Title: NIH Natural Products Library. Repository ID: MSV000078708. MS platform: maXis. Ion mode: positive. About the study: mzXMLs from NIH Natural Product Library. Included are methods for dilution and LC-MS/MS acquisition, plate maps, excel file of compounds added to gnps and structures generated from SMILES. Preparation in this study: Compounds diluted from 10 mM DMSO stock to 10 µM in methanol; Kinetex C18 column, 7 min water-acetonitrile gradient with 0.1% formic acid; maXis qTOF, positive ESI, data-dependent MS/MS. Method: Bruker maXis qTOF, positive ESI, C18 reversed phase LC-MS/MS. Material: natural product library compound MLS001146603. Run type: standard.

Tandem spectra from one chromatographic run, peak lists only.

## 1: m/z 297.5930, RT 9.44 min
203.8664 <440> | 165.9002 <271> | 158.9275 <1000> | 146.9583 <258> | 144.9631 <314> | 143.9101 <277> | 130.9391 <271> | 129.9955 <302> | 113.0063 <390> | 96.9297 <264>

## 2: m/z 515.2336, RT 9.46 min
490.8313 <633> | 422.7841 <551> | 410.8222 <459> | 403.6651 <459> | 344.7883 <673> | 230.8788 <510> | 214.9221 <796> | 188.9226 <531> | 143.0152 <1000> | 115.0221 <898>

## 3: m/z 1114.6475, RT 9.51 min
836.6865 <137> | 197.0306 <134> | 196.0519 <411> | 196.0308 <595> | 195.0632 <171> | 194.0337 <1000> | 192.0139 <164> | 160.9693 <181> | 159.0283 <157> | 152.0980 <134>

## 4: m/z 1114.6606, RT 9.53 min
790.5709 <99> | 687.1641 <99> | 220.0905 <112> | 196.0346 <303> | 194.0357 <1000> | 193.0255 <94> | 176.0246 <99> | 169.1355 <92> | 154.1644 <94> | 105.0687 <94>

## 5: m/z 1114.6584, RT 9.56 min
890.0972 <81> | 834.1563 <83> | 209.0511 <115> | 197.0345 <145> | 196.0340 <428> | 194.0355 <1000> | 176.9634 <86> | 176.0261 <81> | 109.0805 <75> | 107.9671 <130>

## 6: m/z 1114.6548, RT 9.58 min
901.4567 <156> | 296.1028 <150> | 196.0333 <493> | 195.0312 <165> | 194.0337 <1000> | 192.0219 <245> | 176.0222 <174> | 152.9954 <147> | 107.0323 <156> | 102.9175 <121>

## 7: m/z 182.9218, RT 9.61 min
156.9471 <420> | 153.9989 <287> | 143.0043 <293> | 130.9700 <338> | 130.0638 <287> | 114.9654 <306> | 113.9645 <344> | 100.9313 <923> | 97.9690 <1000> | 95.9731 <299>

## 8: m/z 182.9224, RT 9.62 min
169.9181 <223> | 148.9628 <201> | 146.9776 <212> | 140.9505 <212> | 130.9687 <467> | 115.9491 <228> | 101.9485 <489> | 100.9382 <234> | 98.9683 <196> | 97.9698 <1000>

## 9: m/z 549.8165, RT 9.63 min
534.8138 <436> | 500.0939 <461> | 471.3404 <496> | 336.2784 <393> | 319.9376 <530> | 245.9345 <453> | 209.9641 <496> | 133.9770 <444> | 115.9605 <1000> | 114.9633 <402>

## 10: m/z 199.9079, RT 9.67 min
174.9672 <479> | 166.9220 <479> | 157.0094 <458> | 141.9641 <447> | 131.9774 <798> | 117.9353 <458> | 115.9840 <1000> | 113.9626 <404> | 111.9699 <542> | 106.9951 <479>

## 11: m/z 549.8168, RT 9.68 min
543.9474 <338> | 449.3420 <331> | 445.3472 <324> | 404.4167 <386> | 374.3084 <379> | 358.8611 <365> | 341.7679 <407> | 227.9244 <400> | 166.9503 <359> | 115.9616 <1000>

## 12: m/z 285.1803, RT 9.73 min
257.9799 <915> | 227.8857 <851> | 223.1306 <724> | 218.9408 <787> | 210.0769 <851> | 203.8893 <1000> | 182.8819 <745> | 113.0847 <787> | 105.0709 <936> | 102.8610 <766>

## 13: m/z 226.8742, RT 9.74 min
171.0097 <417> | 169.9754 <380> | 169.9521 <481> | 167.9653 <444> | 163.9375 <435> | 160.9115 <380> | 145.9295 <1000> | 140.0472 <361> | 113.9627 <380> | 97.9671 <500>

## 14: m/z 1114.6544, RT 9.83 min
827.5643 <406> | 821.2213 <436> | 683.8088 <356> | 335.2538 <416> | 196.0322 <891> | 195.0403 <505> | 194.0349 <1000> | 177.0375 <436> | 176.0194 <327> | 176.0009 <416>

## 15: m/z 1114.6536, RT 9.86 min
999.8710 <115> | 863.1208 <131> | 820.7421 <135> | 764.4667 <111> | 734.5600 <143> | 221.9962 <127> | 197.0418 <179> | 196.0327 <322> | 195.0425 <155> | 194.0340 <1000>

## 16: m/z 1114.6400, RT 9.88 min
1046.7213 <171> | 959.6493 <126> | 954.9447 <119> | 918.9844 <126> | 789.5032 <143> | 211.0387 <171> | 196.0317 <348> | 195.1358 <177> | 194.0356 <1000> | 193.9976 <184>

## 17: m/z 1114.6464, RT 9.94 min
911.3797 <181> | 874.0787 <181> | 856.6203 <164> | 804.6522 <168> | 744.6010 <164> | 402.3626 <244> | 274.8705 <177> | 196.0320 <273> | 195.0361 <210> | 194.0359 <1000>

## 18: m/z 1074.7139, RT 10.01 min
957.1042 <1000> | 671.6439 <398> | 620.7917 <398> | 547.7610 <319> | 326.8889 <363> | 157.0470 <327> | 154.0958 <770> | 133.9904 <381> | 132.9901 <442> | 107.9650 <354>
